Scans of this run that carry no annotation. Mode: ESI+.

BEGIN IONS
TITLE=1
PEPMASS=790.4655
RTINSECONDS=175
120.0896 11
136.0811 15
155.0897 11
217.1368 20
229.1575 77
230.1631 6
233.1341 13
240.1669 6
245.1279 16
261.1288 29
268.1494 7
286.1783 41
287.1877 7
362.1966 9
383.2304 100
384.2329 23
390.1741 7
408.1886 19
505.2533 12
530.2983 16
531.3210 6
549.7206 8
END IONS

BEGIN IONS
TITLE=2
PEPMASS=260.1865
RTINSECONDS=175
117.0772 13
120.0843 34
144.0554 17
146.0615 30
147.0622 16
159.0706 13
162.0591 21
168.0864 13
175.0659 100
176.0661 17
188.0820 27
200.1084 16
210.0854 14
258.1466 30
END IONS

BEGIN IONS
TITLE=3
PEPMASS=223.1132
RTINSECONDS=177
152.0539 10
153.0480 4
166.1416 2
170.0662 2
172.0514 3
178.0349 3
179.0641 100
180.0630 12
181.0782 6
182.0846 5
206.0831 2
207.0590 50
208.0546 6
END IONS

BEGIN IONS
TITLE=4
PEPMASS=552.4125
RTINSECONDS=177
70.0703 9
116.0723 4
167.1620 4
183.1552 43
211.1491 64
212.1509 9
213.0968 4
229.1584 100
230.1547 15
255.1779 4
306.2259 9
312.1053 4
324.2367 26
337.2312 4
346.6727 4
363.1596 5
439.2850 6
440.2623 4
448.4726 5
475.6824 5
490.5755 4
505.2396 4
END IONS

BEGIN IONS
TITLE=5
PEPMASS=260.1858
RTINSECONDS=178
120.0825 39
146.0667 14
147.0736 16
159.0705 40
160.0744 22
175.0639 100
176.0796 19
186.0888 22
188.0900 10
190.0926 11
200.1082 21
202.1150 18
243.1096 11
END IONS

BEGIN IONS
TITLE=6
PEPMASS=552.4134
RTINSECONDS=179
70.0699 3
181.1329 2
183.1536 44
211.1488 57
212.1459 4
217.1373 2
229.1587 100
230.1575 16
257.1820 2
306.2209 7
309.1866 2
324.2281 12
327.1526 2
342.2376 6
421.2874 2
422.2734 3
439.2887 5
END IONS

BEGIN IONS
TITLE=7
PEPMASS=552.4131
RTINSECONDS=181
70.0705 5
86.1018 3
104.0601 3
126.0647 3
183.1530 43
211.1472 58
212.1523 10
214.1612 3
229.1601 100
230.1611 18
255.1816 3
259.0774 3
296.2430 5
306.2249 4
324.2292 8
325.2350 3
342.2448 6
346.1988 3
360.3960 3
365.1918 3
421.2775 4
439.2978 6
END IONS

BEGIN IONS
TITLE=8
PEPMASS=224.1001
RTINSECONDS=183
152.0546 7
153.0493 6
170.0676 5
171.0634 4
178.0342 2
179.0640 100
180.0674 12
181.0795 3
197.0793 3
207.0628 24
END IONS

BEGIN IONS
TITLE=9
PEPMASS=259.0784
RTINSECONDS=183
110.0746 13
118.0657 15
146.0593 15
147.0687 38
158.0595 17
159.0761 23
172.0811 12
173.0817 19
175.0656 100
176.0735 43
186.0948 14
188.0771 20
189.0838 14
197.0905 12
198.1030 12
202.0863 20
216.0966 9
229.0668 15
242.0579 10
242.1472 12
END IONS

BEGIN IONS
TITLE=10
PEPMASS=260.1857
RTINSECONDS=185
130.0751 16
146.0614 52
147.0641 22
156.0542 17
158.0593 22
159.0680 56
162.0637 24
171.0831 15
172.0766 34
175.0683 100
176.0742 27
181.0713 17
184.0858 17
186.0916 51
188.0728 34
190.0840 24
198.0879 26
202.1070 16
218.1251 19
234.9991 22
242.1865 27
258.1760 16
END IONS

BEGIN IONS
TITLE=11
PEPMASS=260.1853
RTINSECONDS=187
98.0695 7
133.0544 8
146.0683 14
147.0763 16
159.0710 16
160.0717 10
161.0716 6
162.0553 10
172.0761 5
174.0859 9
175.0666 100
176.0658 13
177.0737 7
184.0741 13
186.0980 11
188.0719 22
189.0837 5
200.0906 5
202.0883 7
240.0290 4
244.1847 8
258.1625 16
END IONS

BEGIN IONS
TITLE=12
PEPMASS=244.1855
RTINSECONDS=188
159.0689 64
160.0778 16
168.0866 32
168.1776 31
170.0676 27
172.0757 100
173.0769 29
175.0683 31
186.0631 64
198.1119 26
242.1602 47
END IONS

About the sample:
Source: Pseudomonas aeruginosa
Acquired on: microTOF LC
Sample: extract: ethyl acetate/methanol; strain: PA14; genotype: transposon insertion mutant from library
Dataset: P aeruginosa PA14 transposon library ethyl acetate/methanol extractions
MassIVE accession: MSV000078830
